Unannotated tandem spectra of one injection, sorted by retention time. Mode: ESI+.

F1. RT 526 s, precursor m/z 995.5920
mzs <- c(995.5914, 699.3616, 993.5632, 358.1616, 353.2644, 715.3594, 279.2390, 261.2177, 308.2956)
intensities <- c(100, 3, 2, 2, 2, 1, 1, 1, 1)

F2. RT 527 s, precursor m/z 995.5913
mzs <- c(995.5922, 699.3620, 261.2218, 358.1636, 282.2816, 353.2681, 993.5868, 336.2657, 700.3592, 306.2743)
intensities <- c(100, 2, 2, 2, 1, 1, 1, 1, 1, 1)

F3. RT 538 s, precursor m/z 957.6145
mzs <- c(337.2740, 615.4984, 335.2581, 616.4999, 597.4872, 261.2210, 338.2782, 336.2614, 598.4921, 243.2103)
intensities <- c(100, 71, 68, 29, 24, 23, 21, 14, 9, 7)

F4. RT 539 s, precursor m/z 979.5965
mzs <- c(979.5966, 308.2952, 683.3610, 306.2791, 282.2751, 575.5075, 337.2755, 339.2873, 699.3612, 338.2759)
intensities <- c(100, 4, 3, 3, 2, 2, 2, 2, 2, 1)

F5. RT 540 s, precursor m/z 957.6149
mzs <- c(337.2738, 615.4985, 335.2582, 616.5026, 261.2214, 597.4885, 338.2771, 336.2620, 598.4907, 243.2104)
intensities <- c(100, 81, 79, 37, 30, 28, 23, 20, 11, 9)

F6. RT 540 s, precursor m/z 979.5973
mzs <- c(979.5963, 282.2786, 308.2932, 575.4993, 306.2793, 699.3533, 337.2737, 355.2812, 338.2752, 577.5157)
intensities <- c(100, 2, 2, 2, 2, 2, 1, 1, 1, 1)

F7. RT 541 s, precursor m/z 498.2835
mzs <- c(495.5697, 353.2002, 496.5738, 335.1850, 281.1407, 494.5701, 337.2041, 184.0695, 337.2825, 336.1917)
intensities <- c(100, 22, 21, 13, 12, 9, 7, 7, 7, 4)

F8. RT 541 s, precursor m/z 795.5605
mzs <- c(184.0733, 337.2729, 335.2576, 778.5349, 793.5743, 615.4988, 792.5657, 657.5859, 263.2349, 261.2254)
intensities <- c(100, 17, 16, 7, 7, 6, 6, 6, 5, 4)

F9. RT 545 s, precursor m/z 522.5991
mzs <- c(522.5975, 184.0746, 520.5809, 104.1055, 520.3375)
intensities <- c(100, 12, 4, 3, 3)

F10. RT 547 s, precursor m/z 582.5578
mzs <- c(582.5569, 184.1697, 185.1747, 382.3665, 456.4529, 565.5233, 564.5430, 558.0148, 580.5391, 439.4260)
intensities <- c(100, 58, 5, 5, 3, 3, 3, 3, 2, 2)

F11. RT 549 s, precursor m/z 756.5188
mzs <- c(184.0729, 597.4867, 598.4935, 163.0382, 599.4937, 317.2475, 261.2207, 185.0770, 306.2772, 337.2743)
intensities <- c(100, 63, 28, 27, 6, 5, 4, 4, 4, 4)

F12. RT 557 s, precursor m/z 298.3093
mzs <- c(298.3105, 256.2621, 257.2645, 102.0902, 116.1019, 86.0615)
intensities <- c(100, 25, 7, 5, 4, 2)

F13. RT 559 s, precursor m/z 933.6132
mzs <- c(313.2741, 335.2578, 261.2209, 573.4880, 591.4988, 314.2776, 336.2617, 592.4986, 574.4874, 243.2110)
intensities <- c(100, 81, 45, 29, 29, 19, 17, 13, 13, 9)

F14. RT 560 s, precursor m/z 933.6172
mzs <- c(313.2737, 335.2570, 261.2224, 177.0541, 573.4875, 314.2766, 591.4976, 336.2619, 574.4886, 163.0395)
intensities <- c(100, 87, 46, 36, 34, 32, 30, 25, 16, 14)

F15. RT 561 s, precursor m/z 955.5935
mzs <- c(955.5982, 613.4800, 277.2173, 337.2721, 282.2798, 953.4711, 351.2550, 339.2888, 614.4933, 575.5051)
intensities <- c(100, 51, 50, 32, 30, 28, 22, 21, 20, 12)

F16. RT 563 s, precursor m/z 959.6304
mzs <- c(339.2891, 335.2582, 617.5148, 261.2221, 599.5051, 956.5990, 340.2909, 336.2626, 955.5961, 618.5154)
intensities <- c(100, 80, 43, 33, 28, 24, 24, 22, 19, 19)

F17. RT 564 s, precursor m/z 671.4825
mzs <- c(671.4848, 575.5031, 669.4449, 668.4133, 577.5183, 576.4940, 573.4902, 669.9436, 319.2354, 375.2470)
intensities <- c(100, 21, 20, 8, 8, 7, 6, 6, 6, 5)

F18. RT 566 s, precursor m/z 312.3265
mzs <- c(312.3265, 88.0762)
intensities <- c(100, 11)

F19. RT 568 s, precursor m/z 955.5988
mzs <- c(955.5989, 337.2713, 282.2789, 615.4977, 953.4635, 353.2692, 335.2572, 575.5001, 616.5045, 338.2752)
intensities <- c(100, 17, 13, 12, 8, 7, 7, 5, 5, 4)

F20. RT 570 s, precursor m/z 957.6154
mzs <- c(353.2682, 261.2212, 615.4995, 337.2728, 335.2588, 955.5955, 616.5038, 243.2114, 354.2744, 262.2260)
intensities <- c(100, 91, 83, 72, 48, 38, 37, 22, 21, 19)

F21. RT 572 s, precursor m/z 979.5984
mzs <- c(979.5961, 308.2948, 575.5044, 282.2774, 306.2794, 577.5163, 601.5166, 307.2811, 283.2791, 339.2912)
intensities <- c(100, 26, 20, 20, 19, 13, 11, 6, 6, 5)

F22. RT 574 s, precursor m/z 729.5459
mzs <- c(603.5332, 184.0721, 604.5348, 573.4858, 337.2725, 574.4928, 631.5634, 605.5474, 601.5190, 263.2373)
intensities <- c(100, 53, 35, 32, 23, 11, 11, 11, 10, 9)

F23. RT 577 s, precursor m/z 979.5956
mzs <- c(979.5964, 699.3558, 282.2811, 308.2941, 306.2808, 577.5190, 700.3612, 261.2218, 575.5083, 601.5236)
intensities <- c(100, 3, 3, 2, 2, 1, 1, 1, 1, 1)

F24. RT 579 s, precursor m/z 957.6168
mzs <- c(261.2213, 353.2674, 335.2570, 262.2243, 243.2102, 354.2713, 615.5040, 282.2785, 149.1322, 336.2626)
intensities <- c(100, 57, 22, 19, 19, 14, 12, 11, 6, 5)

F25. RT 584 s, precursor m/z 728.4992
mzs <- c(728.4995, 603.5347, 604.5377, 148.9975, 599.5031, 589.4784, 725.5056, 631.5660, 277.2141, 590.4858)
intensities <- c(100, 78, 22, 21, 12, 11, 9, 9, 8, 7)

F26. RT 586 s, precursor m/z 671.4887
mzs <- c(671.4844, 669.4301, 575.5026, 375.2506, 669.9316, 577.5229, 319.2254, 391.2445, 668.4020, 573.4918)
intensities <- c(100, 12, 10, 7, 5, 5, 5, 3, 3, 3)

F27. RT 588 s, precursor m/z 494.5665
mzs <- c(494.5667, 242.2832, 184.0736, 270.3175)
intensities <- c(100, 1, 1, 1)

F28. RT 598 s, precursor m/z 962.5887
mzs <- c(962.5900, 681.3475, 683.3611, 177.0542, 682.3488, 799.5274, 353.2689, 684.3616, 335.2607, 337.2735)
intensities <- c(100, 7, 6, 3, 2, 2, 2, 2, 1, 1)

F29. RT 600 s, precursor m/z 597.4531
mzs <- c(597.4501, 319.2238, 317.2094, 595.4350, 301.2141, 299.1984, 318.2150, 595.3751, 320.2263, 133.1000)
intensities <- c(100, 39, 22, 15, 11, 6, 6, 5, 5, 4)

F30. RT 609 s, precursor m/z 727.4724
mzs <- c(727.4698, 603.5361, 148.9965, 725.5119, 604.5388, 599.5002, 285.2438, 577.5247, 601.5142, 313.2711)
intensities <- c(100, 65, 34, 27, 21, 17, 14, 13, 13, 9)

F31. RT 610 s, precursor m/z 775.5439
mzs <- c(184.0734, 505.3367, 631.5630, 117.0892, 447.2943, 603.5359, 679.4683, 185.0751, 389.2526, 737.5039)
intensities <- c(100, 15, 11, 9, 9, 9, 9, 9, 8, 8)

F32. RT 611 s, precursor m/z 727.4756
mzs <- c(727.4713, 603.5339, 148.9978, 604.5416, 725.5095, 599.4993, 184.0737, 724.4985, 601.5157, 577.5236)
intensities <- c(100, 98, 44, 44, 41, 24, 22, 18, 17, 14)

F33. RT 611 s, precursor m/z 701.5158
mzs <- c(575.5042, 577.5176, 262.2532, 576.5075, 578.5205, 603.5341, 698.4547, 239.2358, 604.5420, 605.5431)
intensities <- c(100, 75, 46, 31, 28, 22, 21, 18, 18, 17)

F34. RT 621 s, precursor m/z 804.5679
mzs <- c(184.0733, 505.3338, 447.2932, 563.3757, 389.2487, 117.0917, 679.4661, 157.1219, 737.5040, 233.1750)
intensities <- c(100, 21, 20, 20, 18, 16, 13, 13, 13, 12)

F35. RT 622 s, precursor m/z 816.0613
mzs <- c(184.0722, 816.0620, 814.5540, 631.5687, 185.0776, 632.5663, 813.6175, 633.5746, 629.5449, 812.6112)
intensities <- c(100, 81, 15, 12, 8, 6, 5, 4, 4, 3)

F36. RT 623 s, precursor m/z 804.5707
mzs <- c(184.0733, 389.2535, 447.2960, 175.1328, 563.3740, 679.4630, 117.0908, 186.1237, 621.4242, 157.1214)
intensities <- c(100, 18, 18, 16, 16, 15, 15, 14, 13, 13)

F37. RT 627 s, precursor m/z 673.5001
mzs <- c(673.5017, 577.5226, 575.5045, 375.2485, 321.2431, 319.2238, 573.4893, 377.2673, 163.0395, 671.4836)
intensities <- c(100, 7, 7, 4, 4, 3, 3, 3, 3, 3)

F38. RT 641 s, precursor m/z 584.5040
mzs <- c(304.2629, 558.0169, 305.2655, 306.2763, 475.9945, 322.2746, 584.5047, 323.2802, 559.0200, 261.2206)
intensities <- c(100, 92, 22, 19, 18, 15, 11, 10, 10, 8)

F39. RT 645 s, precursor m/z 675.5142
mzs <- c(675.5175, 575.4998, 576.5032, 377.2714, 321.2415, 551.4999, 577.5200, 313.2718, 239.2396, 552.5013)
intensities <- c(100, 24, 13, 13, 12, 9, 9, 7, 5, 4)

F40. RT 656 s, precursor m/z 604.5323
mzs <- c(306.2786, 307.2817, 324.2889, 325.2942, 308.2873, 601.5004)
intensities <- c(100, 26, 25, 6, 4, 3)

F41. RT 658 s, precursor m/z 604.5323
mzs <- c(306.2801, 324.2893, 307.2815, 308.2950, 325.2920, 342.3006, 198.1475, 601.5212, 326.3011, 602.5001)
intensities <- c(100, 72, 27, 15, 11, 8, 8, 6, 4, 4)

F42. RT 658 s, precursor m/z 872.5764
mzs <- c(872.5752, 649.4089, 87.0445, 591.3729, 870.6042, 184.0719, 200.1207, 475.2867, 707.4480, 417.2498)
intensities <- c(100, 5, 4, 4, 4, 4, 3, 3, 3, 2)

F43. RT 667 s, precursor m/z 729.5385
mzs <- c(603.5350, 604.5392, 384.3293, 386.3418, 148.9970, 263.2375, 601.5151, 726.5107, 337.2705, 403.3681)
intensities <- c(100, 45, 18, 15, 12, 11, 10, 10, 9, 9)

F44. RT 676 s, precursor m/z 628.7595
mzs <- c(628.7601, 625.3832, 625.3114, 505.3305, 626.3041, 625.5048)
intensities <- c(100, 8, 7, 5, 5, 5)

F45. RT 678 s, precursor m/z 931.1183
mzs <- c(931.1210, 533.3339, 475.2839, 417.2488, 599.4982, 157.1215, 928.6428, 649.4011, 707.4553, 591.3713)
intensities <- c(100, 5, 4, 4, 3, 3, 3, 2, 2, 2)

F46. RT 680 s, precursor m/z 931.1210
mzs <- c(931.1227, 591.3699, 601.5174, 823.5405, 929.1466, 341.1957, 157.1221, 592.3795, 99.0804, 928.1321)
intensities <- c(100, 5, 4, 3, 3, 3, 3, 2, 2, 2)

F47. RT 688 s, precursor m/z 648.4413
mzs <- c(648.1086, 648.4396, 648.7765, 647.4250, 647.7569)
intensities <- c(100, 97, 76, 28, 20)

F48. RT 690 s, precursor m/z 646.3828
mzs <- c(644.1193, 261.2195, 505.3382, 448.3081, 133.0985, 337.2761)
intensities <- c(100, 77, 77, 73, 71, 70)

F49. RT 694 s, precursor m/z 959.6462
mzs <- c(959.6416, 649.4148, 417.2474, 823.5362)
intensities <- c(100, 4, 4, 4)

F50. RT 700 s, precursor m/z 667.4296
mzs <- c(667.4479, 667.7844, 666.7753, 667.1040)
intensities <- c(100, 84, 44, 21)

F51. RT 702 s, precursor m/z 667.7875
mzs <- c(667.7872, 389.2546, 467.3113, 438.2851, 651.4176, 652.1016)
intensities <- c(100, 4, 3, 3, 3, 3)

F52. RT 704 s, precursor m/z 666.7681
mzs <- c(666.7705, 651.7673, 651.4396, 652.0984, 663.7939, 409.2676, 438.2848, 447.2939, 664.5175)
intensities <- c(100, 10, 10, 7, 6, 6, 5, 5, 5)

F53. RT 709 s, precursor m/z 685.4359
mzs <- c(685.4364, 685.2654)
intensities <- c(100, 1)

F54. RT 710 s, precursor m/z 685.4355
mzs <- c(685.4362)
intensities <- c(100)

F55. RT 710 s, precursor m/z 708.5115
mzs <- c(607.3912, 551.3286, 663.4535, 495.2677, 664.4577, 608.3952, 552.3329, 496.2708, 439.2040, 609.3976)
intensities <- c(100, 96, 84, 56, 44, 41, 39, 17, 11, 9)

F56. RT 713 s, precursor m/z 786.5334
mzs <- c(184.0732, 124.0862, 125.0813, 663.4581, 607.3948, 123.0906, 551.3300, 495.2665, 664.4648, 127.0852)
intensities <- c(100, 63, 26, 17, 12, 10, 10, 9, 6, 5)

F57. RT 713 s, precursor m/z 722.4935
mzs <- c(685.4359, 686.4426, 663.4565, 607.3939, 495.2663, 551.3334, 148.9954, 608.3980, 664.4576, 552.3294)
intensities <- c(100, 29, 16, 14, 13, 13, 8, 6, 6, 5)

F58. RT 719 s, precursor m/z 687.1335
mzs <- c(687.1342, 685.4375, 615.5008, 670.7780, 117.0927, 380.2518)
intensities <- c(100, 36, 4, 3, 3, 3)

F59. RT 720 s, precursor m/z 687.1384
mzs <- c(687.1352, 685.4365, 616.4951, 615.5033, 409.2687, 505.3351, 467.3065)
intensities <- c(100, 31, 7, 6, 4, 3, 3)

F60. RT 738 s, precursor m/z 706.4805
mzs <- c(706.4812, 690.1238)
intensities <- c(100, 7)

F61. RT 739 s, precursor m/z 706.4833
mzs <- c(706.4820, 409.2664)
intensities <- c(100, 5)

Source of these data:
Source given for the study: food metagenome
Instrument: maXis
Method: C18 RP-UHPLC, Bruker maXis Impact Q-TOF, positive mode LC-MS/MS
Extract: ethanol
Material: food and beverage
Project: Global Foodomics dataset 3500
Keywords: food
Accession: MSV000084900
